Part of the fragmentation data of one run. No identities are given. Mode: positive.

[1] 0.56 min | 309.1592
{"mzs": [129.0262, 181.0503, 182.0521, 225.0768, 226.0786, 231.0661, 242.0585, 260.0673, 275.0917, 276.0956],
 "intensities": [308, 999, 140, 829, 134, 436, 136, 266, 927, 159]}

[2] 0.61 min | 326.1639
{"mzs": [107.0507, 136.0660, 148.0625, 162.0815, 204.1303, 216.0771, 220.1202, 221.1210, 260.1051, 326.1652],
 "intensities": [180, 77, 496, 80, 73, 60, 999, 128, 60, 94]}

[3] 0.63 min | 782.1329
{"mzs": [144.0800, 145.0844, 161.1049, 622.0290, 623.0242],
 "intensities": [999, 107, 81, 196, 24]}

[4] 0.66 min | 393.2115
{"mzs": [137.0622, 144.0771, 149.0234, 153.0189, 179.0385, 209.0399, 223.0607, 224.0621, 247.0634, 393.2105],
 "intensities": [67, 74, 82, 127, 75, 93, 279, 85, 68, 999]}

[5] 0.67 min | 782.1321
{"mzs": [144.0808, 145.0842, 161.1087, 622.0290],
 "intensities": [999, 113, 78, 148]}

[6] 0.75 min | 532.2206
{"mzs": [231.0632, 265.0815, 275.0889, 297.1112, 325.1072, 342.1086, 473.1453, 474.1491, 475.1494, 532.2159],
 "intensities": [79, 62, 129, 89, 62, 92, 999, 345, 67, 79]}

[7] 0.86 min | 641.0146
{"mzs": [164.9565, 267.9487, 369.2408, 487.5552, 508.8029, 582.0186, 602.0247, 603.0161, 622.0377, 637.9691],
 "intensities": [55, 55, 55, 66, 59, 186, 999, 166, 56, 105]}

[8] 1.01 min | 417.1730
{"mzs": [144.0821, 147.0893, 149.0200, 154.0742, 199.9955, 213.0777, 216.0914, 255.0990, 273.1269, 417.1728],
 "intensities": [103, 80, 73, 77, 90, 118, 74, 93, 179, 999]}

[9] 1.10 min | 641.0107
{"mzs": [219.1489, 220.1519, 222.1134, 291.1699, 293.1828, 455.9854, 602.0188, 603.0191, 637.9842, 639.3409],
 "intensities": [135, 111, 273, 142, 118, 198, 999, 112, 149, 205]}

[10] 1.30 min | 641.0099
{"mzs": [456.0000, 518.0008, 562.0126, 582.0291, 601.9612, 602.0214, 603.0275, 619.9596, 637.9712, 639.3436],
 "intensities": [72, 79, 122, 95, 96, 999, 180, 67, 72, 64]}

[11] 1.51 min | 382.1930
{"mzs": [110.0750, 115.9600, 227.9383, 233.0749, 235.0865, 245.9380, 247.9307, 311.1920, 331.2236, 382.1968],
 "intensities": [487, 999, 549, 438, 454, 626, 684, 479, 537, 909]}

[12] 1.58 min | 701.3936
{"mzs": [230.0898, 235.0894, 299.1346, 303.1857, 539.9973, 622.0215, 623.0223, 644.0134, 645.0004, 701.3926],
 "intensities": [31, 32, 36, 36, 35, 92, 32, 161, 31, 999]}

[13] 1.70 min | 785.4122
{"mzs": [133.0879, 181.0480, 203.0672, 220.1159, 331.0771, 410.1778, 533.1228, 565.8057, 622.0170, 785.4081],
 "intensities": [49, 42, 41, 44, 152, 42, 42, 54, 64, 999]}

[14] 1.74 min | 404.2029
{"mzs": [86.9900, 193.0727, 240.0976, 261.0974, 331.1724, 336.1079, 338.1321, 339.1315, 349.1803, 393.2076],
 "intensities": [232, 999, 238, 336, 334, 270, 336, 234, 336, 243]}

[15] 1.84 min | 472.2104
{"mzs": [130.1008, 178.0974, 179.1016, 184.1086, 196.1084, 197.1144, 312.1103, 317.0609, 370.8515, 472.2146],
 "intensities": [46, 369, 85, 134, 999, 70, 54, 49, 51, 104]}

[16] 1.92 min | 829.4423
{"mzs": [84.0549, 133.0815, 177.1155, 209.0779, 331.2017, 602.0381, 622.0167, 644.0309, 747.9974, 829.4390],
 "intensities": [31, 26, 24, 38, 26, 27, 39, 25, 27, 999]}

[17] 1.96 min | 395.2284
{"mzs": [127.0427, 146.0330, 191.0268, 198.0921, 212.1076, 225.0419, 272.1290, 273.1318, 290.9739, 327.1591],
 "intensities": [60, 58, 63, 164, 125, 63, 999, 97, 61, 61]}

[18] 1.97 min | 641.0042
{"mzs": [254.9292, 298.8588, 373.9619, 518.0121, 582.0241, 601.9230, 602.0172, 603.0357, 637.9712, 641.0048],
 "intensities": [72, 112, 78, 95, 101, 93, 999, 92, 101, 84]}

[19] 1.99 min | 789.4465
{"mzs": [186.1309, 299.0918, 369.6519, 417.1361, 432.9671, 564.8403, 676.2723, 731.4643, 789.4484],
 "intensities": [43, 40, 43, 38, 37, 39, 40, 43, 999]}

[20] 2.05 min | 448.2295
{"mzs": [99.0454, 133.0640, 149.0256, 213.1016, 263.0853, 302.1592, 331.1712, 349.1678, 446.3164, 448.2276],
 "intensities": [276, 267, 140, 148, 178, 161, 190, 157, 142, 999]}

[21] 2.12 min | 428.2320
{"mzs": [122.0715, 133.0702, 141.8411, 178.9624, 202.1102, 203.0244, 242.1005, 282.0572, 284.1835, 428.2363],
 "intensities": [734, 497, 514, 493, 755, 632, 468, 523, 472, 999]}

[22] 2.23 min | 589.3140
{"mzs": [133.0841, 217.1113, 261.1313, 349.1794, 437.2386, 481.2669, 558.0073, 586.0708, 587.3121, 589.3092],
 "intensities": [169, 113, 130, 141, 130, 134, 162, 98, 121, 999]}

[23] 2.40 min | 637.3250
{"mzs": [271.1445, 343.1655, 344.1741, 345.1768, 469.2565, 470.2615, 512.2386, 513.2449, 634.3449, 637.3214],
 "intensities": [29, 397, 999, 198, 139, 56, 121, 34, 25, 224]}

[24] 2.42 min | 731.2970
{"mzs": [107.0469, 188.0739, 294.1136, 295.1183, 311.1383, 312.1310, 400.1517, 401.1577, 417.1828, 622.0350],
 "intensities": [207, 248, 999, 380, 326, 128, 384, 147, 235, 80]}

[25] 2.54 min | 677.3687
{"mzs": [133.0874, 217.1041, 305.1640, 393.2088, 437.2369, 481.2586, 525.2833, 674.3679, 675.3652, 677.3644],
 "intensities": [162, 87, 114, 100, 120, 203, 74, 131, 85, 999]}

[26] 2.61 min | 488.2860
{"mzs": [110.0717, 178.0964, 179.0951, 184.1080, 193.0179, 196.0667, 196.1080, 197.1066, 474.3517, 488.2906],
 "intensities": [29, 214, 29, 83, 29, 27, 999, 63, 224, 91]}

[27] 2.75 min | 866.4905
{"mzs": [159.0884, 211.1134, 573.8616, 850.2786, 866.4850],
 "intensities": [5, 5, 5, 6, 999]}

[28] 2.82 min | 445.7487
{"mzs": [161.1302, 255.2092, 273.2210, 383.2921, 398.3401, 399.3427, 428.3141, 430.3293, 431.3313, 445.7427],
 "intensities": [90, 103, 211, 76, 322, 121, 166, 999, 59, 140]}

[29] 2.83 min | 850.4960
{"mzs": [850.2761, 850.4904],
 "intensities": [8, 999]}

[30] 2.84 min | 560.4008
{"mzs": [119.0489, 180.1015, 349.1753, 393.2007, 410.1738, 481.2577, 482.2499, 526.2857, 558.3767, 560.3931],
 "intensities": [8, 11, 10, 8, 8, 9, 8, 8, 310, 999]}

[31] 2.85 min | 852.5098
{"mzs": [850.4900, 852.5051],
 "intensities": [22, 999]}

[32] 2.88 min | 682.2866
{"mzs": [147.0428, 175.0370, 177.0538, 179.0692, 207.0647, 208.0683, 221.0807, 222.0826, 623.2095, 682.2820],
 "intensities": [101, 40, 52, 91, 317, 49, 999, 163, 58, 53]}

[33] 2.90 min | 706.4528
{"mzs": [260.1265, 622.0155, 644.0104, 704.4294, 706.4482],
 "intensities": [6, 5, 7, 21, 999]}

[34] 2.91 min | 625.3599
{"mzs": [393.9714, 468.2483, 475.9933, 477.9894, 540.0052, 541.0087, 558.0145, 593.3310, 622.0267, 623.0302],
 "intensities": [37, 59, 35, 63, 148, 41, 56, 35, 999, 316]}

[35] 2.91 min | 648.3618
{"mzs": [133.0862, 144.0787, 177.1116, 221.1385, 283.1761, 481.2609, 645.3559, 645.8651, 646.8579, 648.3600],
 "intensities": [107, 43, 88, 57, 29, 24, 36, 25, 23, 999]}

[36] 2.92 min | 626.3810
{"mzs": [301.1554, 343.1640, 344.1721, 468.2481, 469.2524, 541.0098, 593.3333, 594.3354, 623.0317, 624.0337],
 "intensities": [113, 153, 404, 917, 255, 139, 533, 210, 999, 346]}

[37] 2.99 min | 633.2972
{"mzs": [345.1778, 383.1265, 401.1379, 402.1375, 470.2635, 508.2128, 509.2141, 526.2201, 595.3442, 633.2969],
 "intensities": [169, 445, 999, 214, 197, 897, 261, 196, 156, 507]}

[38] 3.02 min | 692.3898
{"mzs": [133.0853, 144.0777, 177.1123, 188.1038, 221.1359, 602.0276, 689.3830, 689.8904, 690.3764, 692.3848],
 "intensities": [105, 54, 110, 23, 39, 30, 48, 27, 32, 999]}

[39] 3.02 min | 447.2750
{"mzs": [128.0704, 161.1318, 273.2210, 430.3305, 431.3337, 432.3353],
 "intensities": [127, 34, 40, 999, 265, 25]}

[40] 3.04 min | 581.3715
{"mzs": [129.1020, 152.1068, 164.1075, 180.1019, 331.2003, 332.2062, 456.2823, 457.2896, 467.7401, 581.3694],
 "intensities": [48, 64, 63, 65, 577, 131, 999, 281, 43, 690]}

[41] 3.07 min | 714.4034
{"mzs": [89.0598, 133.0848, 166.0909, 177.1126, 188.1041, 221.1371, 222.1378, 711.3956, 711.9066, 714.3998],
 "intensities": [51, 102, 37, 121, 37, 36, 24, 29, 26, 999]}

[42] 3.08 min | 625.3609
{"mzs": [393.9698, 468.2482, 475.9930, 477.9880, 540.0050, 541.0070, 558.0156, 593.3289, 622.0266, 623.0303],
 "intensities": [37, 67, 36, 60, 149, 43, 52, 46, 999, 326]}

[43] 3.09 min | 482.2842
{"mzs": [89.0603, 133.0854, 134.0884, 177.1115, 221.1376, 243.1180, 305.1575, 349.1862, 393.2170, 437.2392],
 "intensities": [397, 999, 118, 691, 107, 163, 108, 163, 284, 252]}

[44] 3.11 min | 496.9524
{"mzs": [133.0854, 177.1112, 207.0534, 221.1375, 233.0712, 251.0774, 277.0965, 398.3418, 399.3456, 416.3531],
 "intensities": [519, 380, 308, 220, 196, 213, 248, 999, 195, 546]}

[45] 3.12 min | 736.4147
{"mzs": [89.0578, 117.0888, 121.0291, 133.0830, 166.0863, 177.1129, 221.1388, 283.1788, 733.4151, 736.4121],
 "intensities": [90, 41, 38, 137, 47, 156, 102, 44, 44, 999]}

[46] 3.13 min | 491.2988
{"mzs": [87.0455, 89.0603, 133.0863, 147.1090, 177.1151, 221.1355, 299.2406, 317.2516, 474.3575, 475.3641],
 "intensities": [150, 502, 999, 112, 386, 110, 128, 128, 353, 117]}

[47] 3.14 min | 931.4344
{"mzs": [147.0465, 219.1473, 291.1738, 293.1846, 457.2843, 621.3224, 639.3378, 640.3375, 929.4212, 931.4332],
 "intensities": [359, 589, 256, 577, 219, 429, 825, 238, 202, 999]}

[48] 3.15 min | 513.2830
{"mzs": [89.0595, 133.0841, 177.1105, 207.0518, 218.0979, 251.0796, 283.1701, 419.2232, 511.2777, 513.2814],
 "intensities": [536, 873, 999, 317, 257, 426, 242, 243, 281, 720]}

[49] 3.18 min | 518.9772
{"mzs": [89.0598, 133.0856, 144.0777, 166.0903, 174.0744, 177.1120, 221.1377, 283.1739, 375.1966, 393.2088],
 "intensities": [233, 999, 207, 141, 120, 928, 358, 147, 112, 120]}

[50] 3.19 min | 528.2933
{"mzs": [133.0857, 144.0772, 177.1112, 188.1014, 221.1377, 251.0826, 525.9490, 526.2844, 526.6184, 528.2900],
 "intensities": [540, 258, 633, 179, 158, 153, 424, 434, 262, 999]}

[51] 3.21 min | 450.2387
{"mzs": [128.0700, 129.0737, 161.1345, 255.2090, 273.2222, 325.1534, 326.1567, 430.3299, 431.3326, 432.3359],
 "intensities": [112, 22, 25, 71, 49, 368, 77, 999, 396, 94]}

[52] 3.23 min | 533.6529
{"mzs": [89.0596, 133.0854, 144.0775, 166.0886, 177.1119, 199.0953, 221.1381, 251.0842, 283.1744, 481.2643],
 "intensities": [450, 999, 243, 112, 787, 118, 347, 110, 141, 142]}

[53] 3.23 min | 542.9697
{"mzs": [133.0858, 144.0778, 177.1120, 188.1034, 221.1378, 251.0761, 540.6292, 540.9650, 541.2981, 542.9652],
 "intensities": [999, 232, 978, 254, 287, 262, 453, 380, 317, 940]}

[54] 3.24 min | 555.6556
{"mzs": [89.0618, 133.0858, 144.0763, 177.1117, 182.0584, 188.0994, 204.0748, 221.1375, 251.0778, 283.1759],
 "intensities": [198, 999, 342, 995, 228, 244, 218, 396, 218, 231]}

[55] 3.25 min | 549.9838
{"mzs": [89.0605, 133.0859, 144.0773, 177.1131, 188.1037, 199.0922, 221.1355, 283.1732, 298.1659, 481.2597],
 "intensities": [291, 999, 130, 705, 102, 96, 199, 189, 127, 127]}

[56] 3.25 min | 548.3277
{"mzs": [89.0595, 133.0862, 144.0774, 177.1113, 188.1037, 221.1362, 283.1747, 298.1682, 422.2423, 525.2916],
 "intensities": [167, 999, 195, 887, 155, 388, 143, 189, 136, 134]}

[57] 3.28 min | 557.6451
{"mzs": [89.0613, 133.0858, 144.0783, 177.1119, 188.1026, 221.1343, 283.1764, 393.2079, 481.2545, 557.6389],
 "intensities": [222, 999, 170, 854, 174, 254, 195, 169, 164, 372]}

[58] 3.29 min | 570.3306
{"mzs": [89.0590, 133.0859, 144.0766, 160.0463, 166.0910, 177.1115, 188.1038, 210.1150, 221.1401, 251.0787],
 "intensities": [239, 956, 599, 185, 491, 999, 454, 204, 292, 149]}

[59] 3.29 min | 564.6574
{"mzs": [89.0598, 133.0859, 134.0897, 144.0767, 166.0891, 177.1113, 188.1037, 199.0939, 221.1385, 437.2307],
 "intensities": [286, 999, 103, 143, 137, 735, 189, 103, 279, 109]}

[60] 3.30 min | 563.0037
{"mzs": [89.0599, 133.0851, 144.0772, 166.0888, 174.0728, 177.1110, 188.1013, 221.1364, 283.1734, 481.2588],
 "intensities": [188, 932, 193, 156, 177, 999, 128, 307, 150, 128]}

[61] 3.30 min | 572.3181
{"mzs": [133.0851, 144.0785, 166.0891, 177.1122, 188.1024, 221.1381, 569.9709, 570.3084, 570.6429, 572.3141],
 "intensities": [572, 219, 189, 508, 228, 174, 190, 345, 149, 999]}

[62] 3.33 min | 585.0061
{"mzs": [89.0588, 133.0851, 144.0773, 166.0890, 177.1115, 188.1034, 210.1147, 221.1384, 251.0785, 558.0136],
 "intensities": [175, 999, 581, 468, 804, 331, 229, 450, 175, 414]}

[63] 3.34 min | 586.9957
{"mzs": [133.0854, 144.0750, 166.0887, 177.1122, 188.1028, 221.1401, 283.1737, 558.0116, 584.9891, 586.9881],
 "intensities": [768, 203, 187, 999, 204, 316, 167, 511, 201, 252]}

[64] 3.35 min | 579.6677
{"mzs": [89.0587, 102.0683, 131.0675, 133.0847, 144.0783, 166.0888, 177.1124, 199.0979, 221.1379, 393.2016],
 "intensities": [342, 140, 101, 999, 116, 145, 849, 118, 288, 126]}

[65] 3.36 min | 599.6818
{"mzs": [89.0594, 133.0846, 144.0775, 166.0899, 177.1114, 188.1007, 210.1145, 221.1364, 232.1293, 283.1673],
 "intensities": [246, 999, 500, 392, 758, 403, 205, 291, 186, 162]}

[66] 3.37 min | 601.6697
{"mzs": [89.0616, 133.0853, 144.0762, 166.0903, 177.1127, 188.1020, 210.1150, 221.1358, 599.6600, 601.6669],
 "intensities": [294, 775, 381, 293, 525, 449, 269, 350, 386, 999]}

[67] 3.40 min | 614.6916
{"mzs": [89.0591, 133.0858, 144.0775, 166.0890, 177.1131, 210.1143, 221.1371, 265.1644, 283.1734, 331.1707],
 "intensities": [312, 999, 331, 151, 647, 186, 402, 135, 142, 148]}

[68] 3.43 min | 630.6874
{"mzs": [133.0851, 144.0778, 166.0894, 177.1117, 188.1022, 221.1366, 283.1720, 303.1668, 419.2232, 630.6803],
 "intensities": [999, 418, 294, 819, 362, 352, 267, 137, 190, 890]}

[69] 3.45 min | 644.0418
{"mzs": [89.0603, 133.0862, 144.0779, 166.0890, 177.1115, 188.1038, 210.1173, 221.1352, 602.0064, 613.3347],
 "intensities": [394, 999, 303, 238, 924, 284, 255, 329, 340, 175]}

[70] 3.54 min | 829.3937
{"mzs": [120.0810, 194.1434, 250.1550, 251.1636, 282.1042, 310.1889, 338.1871, 356.1902, 474.2062, 829.3886],
 "intensities": [59, 67, 999, 139, 58, 88, 94, 89, 58, 137]}

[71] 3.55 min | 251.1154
{"mzs": [103.0518, 108.0435, 134.0439, 149.9980, 152.0556, 165.0218, 167.0256, 182.0496, 183.0495, 194.0499],
 "intensities": [36, 37, 484, 61, 70, 295, 84, 999, 97, 45]}

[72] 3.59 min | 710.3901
{"mzs": [133.0836, 155.0713, 227.1777, 293.1254, 460.2236, 585.3065, 586.2991, 708.3569, 708.4047, 710.3923],
 "intensities": [78, 103, 77, 117, 123, 535, 167, 90, 103, 999]}

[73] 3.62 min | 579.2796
{"mzs": [299.1770, 300.1835, 394.2108, 422.2419, 423.2488, 424.2556, 436.1723, 437.1776, 454.1833, 547.3261],
 "intensities": [170, 214, 208, 999, 849, 409, 623, 134, 205, 174]}

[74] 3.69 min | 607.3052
{"mzs": [315.0464, 321.1559, 322.1676, 323.1678, 446.2431, 447.2467, 448.2549, 480.1261, 571.3236, 572.3273],
 "intensities": [110, 258, 391, 259, 484, 356, 431, 301, 999, 479]}

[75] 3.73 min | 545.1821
{"mzs": [299.1742, 300.1832, 377.1026, 389.1031, 424.2602, 425.2682, 509.1613, 510.1642, 527.1660, 545.1754],
 "intensities": [595, 999, 91, 222, 75, 110, 224, 121, 151, 115]}

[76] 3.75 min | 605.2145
{"mzs": [133.0638, 166.0842, 180.1021, 299.0510, 301.1509, 315.0498, 316.0469, 480.1295, 481.1299, 482.1319],
 "intensities": [46, 216, 157, 46, 51, 328, 49, 999, 364, 55]}

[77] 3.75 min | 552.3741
{"mzs": [299.1763, 300.1823, 301.1897, 302.1934, 425.2673, 426.2748, 427.2780, 428.2794, 549.3438, 550.3487],
 "intensities": [144, 395, 660, 139, 47, 999, 307, 44, 46, 37]}

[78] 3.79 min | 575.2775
{"mzs": [189.0539, 208.0954, 225.0571, 323.1719, 354.1296, 361.1061, 448.2569, 449.2562, 490.1880, 573.3370],
 "intensities": [207, 254, 278, 505, 274, 390, 999, 214, 227, 304]}

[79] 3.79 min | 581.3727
{"mzs": [257.1671, 299.1782, 300.1815, 301.1851, 422.2448, 423.2476, 424.2593, 425.2614, 549.3425, 550.3484],
 "intensities": [142, 228, 542, 159, 465, 432, 999, 255, 586, 280]}

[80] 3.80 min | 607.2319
{"mzs": [168.1018, 180.1022, 293.1862, 299.1390, 315.0495, 316.0533, 464.2157, 465.2243, 480.1270, 589.2988],
 "intensities": [151, 64, 70, 53, 999, 209, 115, 109, 59, 48]}

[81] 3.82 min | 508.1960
{"mzs": [133.0659, 165.0526, 166.0569, 171.1142, 199.1417, 232.0977, 285.1119, 286.1147, 303.1186, 505.3537],
 "intensities": [401, 999, 97, 62, 65, 60, 691, 86, 146, 57]}

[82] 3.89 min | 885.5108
{"mzs": [155.0696, 159.0811, 343.1689, 344.1694, 468.2495, 635.3466, 760.4431, 761.4332, 883.4927, 885.5142],
 "intensities": [113, 111, 305, 163, 330, 105, 245, 176, 104, 999]}

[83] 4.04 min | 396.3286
{"mzs": [110.0735, 119.0846, 131.0878, 155.0718, 164.1474, 214.1496, 257.0461, 306.1163, 360.2911, 396.3253],
 "intensities": [17, 18, 18, 15, 19, 16, 24, 15, 15, 999]}

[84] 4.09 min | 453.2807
{"mzs": [107.0828, 149.1389, 223.0884, 243.1906, 271.1489, 325.2565, 351.2497, 375.2533, 393.2615, 453.2823],
 "intensities": [55, 64, 72, 58, 52, 59, 105, 63, 78, 999]}

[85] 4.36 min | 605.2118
{"mzs": [180.1006, 299.1385, 315.0499, 316.0546, 406.0919, 479.1201, 480.1301, 480.2613, 481.1327, 482.1356],
 "intensities": [31, 31, 161, 36, 81, 97, 999, 28, 305, 45]}

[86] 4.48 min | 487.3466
{"mzs": [121.0648, 161.0969, 161.1327, 165.0917, 255.2115, 273.2224, 383.2943, 412.3211, 430.3313, 472.3423],
 "intensities": [61, 59, 69, 59, 378, 472, 336, 348, 999, 177]}

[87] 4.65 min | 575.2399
{"mzs": [126.0897, 166.0878, 270.0752, 330.0970, 331.1022, 450.0729, 450.1561, 451.1582, 452.1642, 575.2427],
 "intensities": [44, 51, 29, 534, 136, 38, 999, 265, 83, 74]}

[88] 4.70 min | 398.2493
{"mzs": [84.0813, 97.1005, 115.9608, 121.1031, 142.0259, 145.0988, 161.1314, 212.9160, 247.0720, 383.2194],
 "intensities": [373, 399, 929, 457, 468, 999, 662, 545, 373, 443]}

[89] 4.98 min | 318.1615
{"mzs": [138.0927, 162.0887, 180.1028, 181.1083, 206.0492, 224.0601, 228.0577, 240.0522, 242.0708, 243.0726],
 "intensities": [91, 43, 999, 92, 280, 343, 51, 72, 422, 72]}

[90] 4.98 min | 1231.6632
{"mzs": [155.0699, 349.1422, 367.1537, 456.2179, 510.2282, 511.2303, 635.3121, 636.3131, 637.3204, 1231.6616],
 "intensities": [72, 72, 100, 129, 507, 147, 999, 332, 79, 499]}

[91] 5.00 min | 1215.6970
{"mzs": [155.0676, 199.0990, 202.0817, 315.1680, 316.1700, 327.1681, 328.1709, 619.3456, 620.3530, 621.3487],
 "intensities": [241, 66, 74, 540, 100, 186, 63, 999, 305, 83]}

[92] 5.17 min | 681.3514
{"mzs": [187.1098, 243.0906, 244.0980, 269.1118, 377.1415, 378.1540, 379.1556, 380.1584, 563.2637, 681.3599],
 "intensities": [27, 217, 29, 23, 126, 999, 226, 59, 25, 46]}

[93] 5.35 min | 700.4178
{"mzs": [147.1203, 287.1597, 299.1434, 308.1260, 309.1293, 357.2786, 413.2735, 414.2291, 416.2823, 563.2617],
 "intensities": [36, 25, 33, 999, 225, 27, 26, 29, 35, 48]}

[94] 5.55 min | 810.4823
{"mzs": [178.0930, 196.0958, 203.1786, 261.1832, 285.2435, 354.1188, 355.1225, 372.1260, 439.3543, 810.4727],
 "intensities": [72, 292, 77, 90, 72, 999, 142, 267, 77, 443]}

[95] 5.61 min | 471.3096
{"mzs": [119.0868, 159.1250, 171.1214, 177.0955, 184.0724, 187.1411, 199.1525, 205.1608, 265.1489, 471.3098],
 "intensities": [73, 91, 90, 72, 116, 124, 65, 93, 87, 999]}

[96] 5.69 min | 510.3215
{"mzs": [145.1023, 147.1152, 165.0894, 201.1615, 215.1789, 218.0800, 236.0937, 321.2609, 339.2656, 492.3150],
 "intensities": [338, 322, 510, 643, 433, 381, 999, 327, 469, 923]}

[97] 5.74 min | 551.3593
{"mzs": [136.1123, 165.0886, 180.1019, 181.1041, 259.1801, 299.1768, 300.1843, 301.1872, 305.1869, 425.3452],
 "intensities": [274, 119, 999, 122, 64, 54, 43, 41, 42, 43]}

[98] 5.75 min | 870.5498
{"mzs": [216.0668, 254.2505, 285.2429, 286.2473, 365.2124, 408.2537, 426.2636, 427.2666, 445.2966, 448.2470],
 "intensities": [60, 63, 999, 145, 100, 176, 402, 93, 57, 42]}

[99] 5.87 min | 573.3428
{"mzs": [146.0585, 148.0731, 202.0851, 203.0868, 281.1639, 313.1586, 315.1677, 316.1702, 323.1721, 327.1705],
 "intensities": [177, 150, 999, 183, 108, 73, 749, 103, 70, 281]}

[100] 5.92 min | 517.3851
{"mzs": [252.2647, 264.2713, 431.2622, 449.2618, 487.3787, 488.3798, 489.3812, 499.3156, 515.3707, 517.3862],
 "intensities": [32, 51, 17, 19, 277, 79, 26, 19, 103, 999]}

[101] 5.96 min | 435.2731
{"mzs": [93.0720, 189.1561, 213.1619, 215.1815, 253.1935, 325.2589, 375.2540, 381.3185, 433.2690, 435.2722],
 "intensities": [128, 97, 225, 147, 94, 115, 156, 145, 183, 999]}

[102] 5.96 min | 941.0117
{"mzs": [129.1023, 181.0959, 187.1077, 188.1117, 209.0920, 242.1865, 298.1402, 316.1487, 499.2904, 646.3569],
 "intensities": [135, 41, 999, 96, 120, 41, 103, 52, 76, 39]}

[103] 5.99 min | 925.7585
{"mzs": [129.1045, 181.0994, 187.1098, 188.1139, 209.0962, 213.1137, 298.1368, 499.2811, 922.0220, 923.0109],
 "intensities": [166, 93, 999, 124, 76, 87, 110, 77, 127, 130]}

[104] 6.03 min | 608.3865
{"mzs": [171.1269, 182.0946, 199.1194, 217.1277, 273.1432, 286.1527, 287.1614, 335.1258, 357.2804, 449.2656],
 "intensities": [162, 101, 261, 104, 410, 999, 118, 376, 249, 120]}

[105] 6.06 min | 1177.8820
{"mzs": [339.2686, 357.2794, 358.2828, 359.2868, 375.2903, 376.2937, 767.5817, 785.5912, 786.5949],
 "intensities": [62, 999, 250, 29, 177, 45, 26, 122, 61]}

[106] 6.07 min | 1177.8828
{"mzs": [339.2692, 357.2794, 358.2829, 359.2861, 375.2901, 376.2932, 767.5807, 785.5932, 786.5958],
 "intensities": [65, 999, 248, 29, 173, 43, 26, 122, 61]}

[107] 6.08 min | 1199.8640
{"mzs": [415.2820, 416.2852, 417.2889, 433.2932, 434.2970, 807.5716, 808.5740],
 "intensities": [999, 253, 34, 76, 24, 117, 61]}

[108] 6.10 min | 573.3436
{"mzs": [146.0579, 148.0736, 202.0847, 203.0875, 281.1613, 315.1689, 316.1726, 327.1690, 328.1732, 573.3434],
 "intensities": [138, 176, 999, 107, 91, 720, 140, 320, 56, 130]}

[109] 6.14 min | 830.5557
{"mzs": [198.0538, 216.0629, 268.2660, 299.2589, 300.2607, 379.2258, 422.2691, 423.2678, 440.2778, 441.2816],
 "intensities": [34, 65, 52, 999, 159, 71, 128, 55, 498, 89]}

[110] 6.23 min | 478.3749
{"mzs": [104.1074, 105.1108, 132.1018, 133.1039, 148.1181, 149.0946, 165.0914, 189.1292, 205.1221, 478.3762],
 "intensities": [999, 60, 195, 48, 48, 108, 225, 58, 171, 652]}

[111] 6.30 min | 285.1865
{"mzs": [169.1003, 173.0602, 197.0972, 197.1270, 200.0844, 215.1107, 216.1131, 225.1266, 229.1260, 267.1772],
 "intensities": [251, 538, 852, 200, 481, 999, 326, 258, 252, 311]}

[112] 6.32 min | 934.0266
{"mzs": [171.1127, 187.1084, 274.0898, 299.2587, 371.1399, 440.2771, 456.2284, 484.2241, 485.2284, 597.3060],
 "intensities": [203, 847, 203, 402, 999, 227, 299, 928, 300, 608]}

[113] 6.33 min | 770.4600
{"mzs": [268.2617, 299.2583, 300.2630, 379.2188, 440.2845, 441.2803, 441.3228, 443.2813, 622.0385, 624.4263],
 "intensities": [70, 999, 201, 62, 119, 55, 48, 47, 65, 45]}

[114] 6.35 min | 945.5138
{"mzs": [201.1234, 274.0883, 299.2570, 371.1379, 372.1397, 440.2797, 456.2278, 484.2246, 485.2295, 597.3087],
 "intensities": [999, 262, 201, 974, 300, 403, 315, 917, 315, 516]}

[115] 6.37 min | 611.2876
{"mzs": [201.0876, 301.1458, 313.0286, 484.2675, 532.3128, 552.2670, 584.2963, 592.2940, 592.3265, 611.2868],
 "intensities": [47, 54, 48, 81, 55, 65, 78, 43, 53, 999]}

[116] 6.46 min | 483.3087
{"mzs": [149.0945, 151.0774, 165.0918, 184.0730, 191.1094, 333.2412, 334.2436, 335.2459, 337.2699, 483.3094],
 "intensities": [57, 136, 55, 96, 90, 437, 63, 44, 44, 999]}

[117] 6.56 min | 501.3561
{"mzs": [176.9926, 203.1750, 264.0285, 335.2489, 337.2738, 457.2339, 458.2375, 498.3160, 499.3439, 501.3572],
 "intensities": [38, 43, 43, 93, 190, 216, 79, 38, 202, 999]}

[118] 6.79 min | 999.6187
{"mzs": [187.1479, 191.1795, 201.1632, 203.1807, 235.1338, 435.2897, 437.3058, 439.3197, 455.3152, 481.2959],
 "intensities": [608, 687, 662, 657, 999, 364, 958, 382, 432, 447]}

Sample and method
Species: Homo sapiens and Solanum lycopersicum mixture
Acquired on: maXis
Study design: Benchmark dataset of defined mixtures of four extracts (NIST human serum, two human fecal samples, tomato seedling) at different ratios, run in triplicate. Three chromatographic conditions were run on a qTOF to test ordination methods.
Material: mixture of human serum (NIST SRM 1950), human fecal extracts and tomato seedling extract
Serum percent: 0
Extract: 70/30 methanol/water, SPE Oasis HLB
Dataset: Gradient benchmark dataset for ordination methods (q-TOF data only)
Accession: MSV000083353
